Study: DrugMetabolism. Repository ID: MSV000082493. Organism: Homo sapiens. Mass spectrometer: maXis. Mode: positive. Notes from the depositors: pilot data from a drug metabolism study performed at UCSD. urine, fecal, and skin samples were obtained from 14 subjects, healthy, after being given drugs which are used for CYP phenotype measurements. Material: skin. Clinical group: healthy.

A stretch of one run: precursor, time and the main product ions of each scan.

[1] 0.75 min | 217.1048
105.027:8 107.946:6 125.976:8 133.957:8 146.991:7 157.098:5 165.052:7 170.077:5 172.954:6 173.047:7 174.099:7 190.937:7 197.009:15 198.184:7 199.070:9 214.065:7 215.011:7 217.101:100

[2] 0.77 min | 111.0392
86.996:15 98.507:20 111.040:100

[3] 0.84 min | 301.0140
139.033:7 157.082:14 167.075:6 169.045:11 186.086:15 187.054:6 187.098:11 202.106:6 219.059:5 221.059:100 222.060:14 223.055:21 223.942:5 231.006:6 281.112:6 299.108:8 299.143:6 301.011:8

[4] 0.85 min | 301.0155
157.082:9 163.038:5 185.081:7 186.089:12 221.058:100 222.061:17 223.057:14 239.086:4 299.106:7 299.193:6 301.017:27

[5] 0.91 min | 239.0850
83.015:8 105.029:26 117.095:11 121.079:8 157.077:7 163.072:27 164.985:7 181.057:12 188.921:6 189.051:7 194.925:6 203.027:8 206.056:7 214.916:6 223.136:7 226.994:7 235.020:6 239.089:100

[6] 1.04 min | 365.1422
104.976:29 168.133:28 183.006:51 207.064:26 209.064:40 216.910:32 220.984:33 229.054:28 231.061:40 233.081:100 243.091:26 258.066:27 271.016:24 272.077:41 287.149:32 320.088:41 362.058:26 363.009:32

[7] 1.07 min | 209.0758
105.022:8 120.928:8 131.072:8 145.008:10 149.056:27 150.929:5 207.097:5 209.076:100

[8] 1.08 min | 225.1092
105.024:7 129.048:9 154.937:6 161.057:8 177.055:8 179.067:7 184.968:6 206.036:6 206.077:18 207.063:6 207.113:11 207.131:10 220.048:7 225.108:100

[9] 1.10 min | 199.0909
93.058:7 111.082:9 115.963:7 139.952:5 142.056:7 146.038:7 158.960:7 163.081:8 174.978:6 176.015:7 176.968:13 181.128:8 182.007:5 183.093:7 189.041:10 199.091:100

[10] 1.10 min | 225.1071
105.028:10 112.023:12 134.939:8 139.030:9 155.025:7 167.063:6 206.087:9 221.031:7 225.108:100

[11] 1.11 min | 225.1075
105.028:19 119.082:7 131.002:7 135.035:8 139.034:8 167.048:11 191.060:9 195.045:9 204.964:12 206.077:16 207.100:14 210.970:11 213.974:11 216.964:7 220.993:9 221.035:9 223.013:8 225.109:100

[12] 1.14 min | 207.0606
98.977:7 125.091:4 143.983:7 151.105:5 161.055:5 176.893:5 178.963:6 179.037:6 207.059:100

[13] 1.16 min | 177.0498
81.063:8 97.060:15 102.981:5 121.092:5 130.998:7 133.061:5 141.087:100 152.959:7 157.981:5 158.005:4 159.106:11 161.060:7 166.053:9 174.972:8

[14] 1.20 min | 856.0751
233.074:35 233.151:8 235.058:100 237.068:8 239.092:6 251.057:7 344.987:10 456.933:8 501.953:8 607.976:10 617.014:7 629.451:9 644.009:35 645.008:14 650.863:13 651.976:7 660.881:8 688.425:7

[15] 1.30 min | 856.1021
152.029:5 233.077:45 235.060:100 236.056:9 251.089:6 369.110:5 425.173:5 462.911:5 504.364:7 504.839:7 582.504:7 633.346:7 635.046:5 643.952:7 644.014:49 707.118:6 842.841:5 852.652:5

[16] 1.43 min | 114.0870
90.939:7 108.955:5 114.088:100

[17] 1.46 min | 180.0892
125.085:8 127.988:7 135.040:7 144.079:10 152.050:6 158.909:6 161.060:7 163.028:5 171.085:47 180.087:100

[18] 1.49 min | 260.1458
86.090:15 101.054:4 143.103:31 144.993:4 150.963:6 171.084:50 175.071:6 175.960:6 180.013:5 180.088:100 191.085:7 196.005:6 198.113:5 198.136:7 199.062:8 217.076:8 242.968:6 243.035:14

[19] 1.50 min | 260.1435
105.029:6 125.101:9 135.941:9 143.101:39 171.085:21 177.027:6 180.088:100 193.038:7 198.111:16 217.071:12 231.032:7 231.072:9 233.022:6 234.025:6 235.098:12 243.013:6 244.113:7 255.051:6

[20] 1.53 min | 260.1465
105.027:7 132.107:8 132.896:10 143.105:43 171.084:34 172.086:8 176.989:7 180.088:100 199.070:11 201.024:9 202.970:8 213.085:9 217.080:12 221.068:9 237.059:8 241.101:8 242.019:7 243.031:18

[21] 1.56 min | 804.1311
183.097:100 184.098:14 581.039:4 644.004:18

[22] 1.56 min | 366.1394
183.094:62 205.074:19 207.065:15 207.095:13 209.055:16 209.076:34 219.097:18 233.054:15 249.065:17 252.061:14 257.235:14 273.100:15 300.973:20 307.200:15 320.125:18 322.103:15 328.097:18 366.145:100

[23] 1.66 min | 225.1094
90.972:7 105.026:7 123.075:9 133.094:7 147.112:5 149.121:6 156.964:7 159.964:8 178.020:6 183.123:8 189.124:7 199.064:8 209.095:8 225.108:100

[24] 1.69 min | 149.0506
90.939:36 95.044:27 105.028:100 132.002:34

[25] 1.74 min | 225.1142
99.038:100 139.058:44 154.955:34 162.131:33 166.054:44 167.069:41 184.967:38 207.097:28 216.974:31 219.022:52 219.084:48

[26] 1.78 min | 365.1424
143.104:4 181.049:4 181.082:10 209.079:11 210.077:3 221.054:5 228.106:3 234.071:4 236.062:3 253.045:4 269.024:3 285.922:3 298.076:3 317.029:3 336.088:4 340.012:3 363.213:3 365.138:100

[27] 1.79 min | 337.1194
141.089:6 155.140:10 181.082:100 183.082:6 207.028:6 209.084:8 238.928:6 245.065:7 249.022:5 289.061:6 290.054:6 292.145:8 296.988:7 315.049:6 331.938:6 335.092:7

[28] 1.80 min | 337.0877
138.922:9 139.044:8 148.107:8 150.069:7 181.081:100 183.100:19 197.078:6 258.959:11 263.079:6 271.058:6 271.123:6 272.979:8 273.094:8 277.059:6 277.118:9 317.045:7 334.076:6 335.176:10

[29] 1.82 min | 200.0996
81.064:14 119.077:12 123.040:24 135.038:20 140.043:100 144.106:11 153.091:33 155.067:37 158.003:27 159.968:15 160.964:15 166.027:12 173.080:13 179.082:16 182.047:22 182.092:10 183.002:19 190.026:17

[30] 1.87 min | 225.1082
99.039:4 160.989:4 165.086:6 166.079:9 183.063:6 206.096:4 206.124:6 208.106:4 212.093:4 225.108:100

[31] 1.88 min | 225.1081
91.048:6 137.061:8 137.074:9 147.104:4 150.990:7 155.967:4 177.004:5 177.976:5 203.957:6 207.105:8 225.107:100

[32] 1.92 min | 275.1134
108.050:7 125.104:12 151.033:6 155.074:8 192.981:7 199.018:11 208.972:10 213.046:9 215.020:6 217.055:11 231.110:8 232.956:8 237.025:7 237.044:9 241.138:8 258.133:6 259.127:8 275.113:100

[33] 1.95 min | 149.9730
81.029:5 105.030:29 106.028:5 116.992:4 122.020:4 131.098:5 149.974:100

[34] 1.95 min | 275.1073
164.131:8 168.072:9 181.083:8 185.042:7 193.041:10 214.116:6 215.077:6 233.067:10 235.092:8 239.052:8 251.084:6 259.123:11 267.056:6 270.180:8 273.203:9 275.110:100

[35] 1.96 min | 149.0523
78.990:6 104.001:5 105.030:17 116.053:5 120.045:4 124.996:4 128.039:7 139.047:10 140.947:3 149.056:100

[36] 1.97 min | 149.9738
97.023:12 97.978:7 106.034:8 113.956:5 128.038:8 132.001:7 149.973:100

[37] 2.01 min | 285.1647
139.050:8 178.981:8 181.126:7 182.947:7 185.024:11 191.068:9 192.072:7 197.045:9 203.056:8 212.091:8 215.004:7 225.105:37 240.070:8 248.041:8 275.072:7 282.995:8 283.151:22 285.166:100

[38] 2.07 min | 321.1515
75.036:4 134.041:3 139.039:3 156.043:4 177.099:4 187.075:3 188.056:4 192.037:5 212.093:4 219.114:3 232.116:4 239.071:4 253.073:3 284.092:3 303.140:46 304.148:16 319.143:13 321.152:100

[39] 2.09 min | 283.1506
129.049:1 149.056:2 187.033:2 202.105:1 207.133:2 223.095:15 224.098:8 231.115:2 239.099:1 240.042:2 243.080:2 249.078:3 256.033:3 257.075:2 261.067:1 265.146:2 281.088:2 283.153:100

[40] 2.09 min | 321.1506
138.052:3 156.950:3 183.094:2 189.059:2 217.042:2 221.101:2 233.073:2 239.059:4 257.085:3 259.113:3 276.121:2 303.144:34 304.117:4 305.133:3 311.686:3 318.957:2 319.135:12 321.152:100

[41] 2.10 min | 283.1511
139.035:3 151.112:2 165.088:3 202.045:3 204.949:2 214.818:2 223.091:16 225.112:4 227.054:2 235.095:2 236.056:2 241.027:3 260.072:3 261.066:3 265.126:3 267.165:4 281.135:2 283.150:100

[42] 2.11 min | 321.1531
139.027:2 159.078:2 162.078:3 183.025:3 210.060:2 220.084:3 221.052:2 231.046:3 240.063:2 303.142:43 303.180:2 303.249:2 304.145:9 319.135:7 321.151:100

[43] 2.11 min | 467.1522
116.072:9 139.033:15 184.069:8 195.022:9 211.054:7 223.087:28 265.068:9 265.109:9 265.134:12 267.122:59 269.097:15 269.135:7 283.152:7 321.159:7 358.050:8 428.005:7 437.054:7 467.147:100

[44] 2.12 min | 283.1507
84.077:6 112.006:4 140.018:4 152.076:4 165.050:4 191.065:4 204.053:4 207.053:6 220.098:5 223.091:36 239.058:5 243.083:6 257.068:5 265.134:5 265.268:4 276.057:4 281.132:6 283.151:100

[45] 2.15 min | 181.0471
85.022:5 105.041:5 113.959:5 123.089:6 124.036:6 125.057:6 137.089:9 139.079:6 141.954:8 142.057:7 148.105:8 153.041:7 155.104:6 165.086:25 168.078:9 168.135:5 170.026:5 181.049:100

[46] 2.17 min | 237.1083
88.039:7 139.034:6 141.079:6 150.004:5 152.025:6 163.075:6 164.063:6 165.081:6 189.045:7 192.062:6 193.925:9 194.078:5 195.108:8 197.038:9 201.041:6 202.086:11 208.061:6 237.109:100

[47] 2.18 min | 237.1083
97.060:6 104.959:8 105.029:7 122.031:6 161.055:12 172.067:7 179.104:5 181.049:7 191.139:5 195.014:13 203.090:6 213.942:6 214.923:6 219.844:6 219.998:6 221.120:7 235.043:5 237.109:100

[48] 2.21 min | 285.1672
83.084:4 89.055:8 133.085:6 186.055:6 208.070:4 222.060:4 223.123:4 225.089:6 227.117:4 232.976:4 259.101:4 263.049:5 267.154:4 268.166:11 270.079:4 281.078:4 283.149:9 285.168:100

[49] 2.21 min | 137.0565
122.030:5 123.029:9 137.055:100

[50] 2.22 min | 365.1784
139.063:2 181.050:3 183.057:4 183.094:3 185.076:6 189.062:3 201.125:2 232.092:2 258.112:3 279.118:4 285.081:2 294.085:3 298.062:3 315.024:3 347.167:45 348.165:3 363.162:5 365.178:100

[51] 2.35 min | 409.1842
164.107:23 181.052:28 222.080:40 235.046:20 242.139:23 245.146:20 249.084:36 277.144:24 279.089:20 287.118:23 299.110:20 341.098:30 344.076:30 347.114:21 365.116:36 391.195:100 393.258:20 407.194:31

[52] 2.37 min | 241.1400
111.057:2 117.062:2 123.082:2 125.082:3 126.051:3 127.033:2 153.087:3 163.032:2 173.041:2 211.129:2 223.053:3 223.100:4 223.130:3 224.111:3 229.071:2 232.085:2 239.066:3 241.138:100

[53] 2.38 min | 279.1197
85.024:1 139.045:2 148.108:3 159.109:2 192.062:1 201.038:1 204.032:1 204.075:2 222.094:2 234.152:1 235.110:1 262.152:1 263.125:2 263.167:2 263.197:1 265.064:1 268.071:1 279.120:100

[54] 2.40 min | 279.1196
141.086:5 158.059:6 159.090:5 169.067:7 186.067:6 187.116:5 189.052:5 204.071:6 211.032:6 217.070:7 220.068:6 235.979:5 241.017:10 243.125:13 259.022:8 260.125:7 268.074:5 279.120:100

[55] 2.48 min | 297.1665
99.041:2 143.098:2 151.073:2 165.059:2 167.066:3 211.087:2 218.086:2 226.106:2 279.080:2 279.117:3 281.179:2 282.172:2 289.137:2 290.112:2 295.116:3 295.148:9 295.181:3 297.168:100

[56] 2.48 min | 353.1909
147.009:7 174.018:6 213.130:8 219.016:9 226.051:7 231.067:8 233.089:7 233.147:7 256.090:6 285.112:9 293.143:6 305.060:7 323.094:8 334.833:6 351.071:9 351.147:12 351.182:51 353.194:100

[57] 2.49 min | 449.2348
195.080:3 196.066:3 209.077:5 223.092:4 225.105:3 239.124:3 249.114:6 261.111:3 265.089:3 271.102:3 287.063:3 289.093:3 298.076:4 347.106:4 391.191:30 426.681:4 447.194:4 449.234:100

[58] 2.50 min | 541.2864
151.042:4 225.110:9 249.111:7 267.125:5 267.156:5 271.112:5 281.135:18 282.135:5 283.152:24 295.115:13 295.149:8 297.163:12 337.107:7 339.171:4 497.233:4 523.271:12 539.179:10 541.282:100

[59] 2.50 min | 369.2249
166.126:7 172.100:10 214.061:9 222.081:8 227.066:8 245.054:9 254.099:8 257.043:10 271.137:8 274.060:8 281.068:9 285.034:9 309.163:7 351.179:13 352.059:7 367.181:41 367.209:54 369.221:100

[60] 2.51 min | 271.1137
121.062:8 137.069:10 149.054:8 153.014:8 155.091:8 169.079:14 170.052:8 190.100:10 194.125:8 196.015:9 213.109:12 216.059:8 218.059:10 228.063:9 233.149:7 252.097:9 253.136:14 271.116:100
